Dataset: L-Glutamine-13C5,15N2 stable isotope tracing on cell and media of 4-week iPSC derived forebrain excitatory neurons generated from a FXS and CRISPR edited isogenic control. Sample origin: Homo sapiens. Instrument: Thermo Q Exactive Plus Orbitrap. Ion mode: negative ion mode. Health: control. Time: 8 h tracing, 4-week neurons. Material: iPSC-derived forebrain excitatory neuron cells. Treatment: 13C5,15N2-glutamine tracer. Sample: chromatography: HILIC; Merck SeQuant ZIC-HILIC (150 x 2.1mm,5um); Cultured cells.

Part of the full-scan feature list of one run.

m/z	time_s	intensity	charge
269.212	456	1.0e5	-
670.200	456	8.8e4	-
264.047	456	5.8e4	-
128.071	457	1.8e5	-
162.055	457	9.8e4	-
141.003	457	9.6e4	-
278.982	457	6.4e4	-
381.102	457	5.7e4	-
247.063	459	1.1e5	-
139.006	459	9.6e4	-
280.050	459	8.7e4	-
366.881	459	6.6e4	-
250.093	460	4.2e5	1
307.084	460	2.9e5	-
84.008	460	2.9e5	-
200.041	460	1.6e5	-
122.024	460	1.6e5	-
152.001	460	1.4e5	-
181.060	460	1.2e5	-
163.049	460	1.1e5	-
377.100	460	1.1e5	-
112.015	460	1.0e5	-
193.035	460	7.9e4	-
306.088	460	7.0e4	-
430.157	460	6.3e4	-
292.141	460	6.2e4	-
275.069	460	5.9e4	-
344.102	460	5.8e4	-
127.039	460	5.7e4	-
298.131	461	1.2e5	-
235.076	462	4.2e5	-
535.182	462	3.1e5	1
200.053	462	2.9e5	-
212.054	462	2.2e5	-
239.023	462	1.5e5	-
367.061	462	1.2e5	-
460.168	462	1.2e5	-
308.099	462	1.1e5	-
367.156	462	1.0e5	-
341.109	462	8.2e4	-
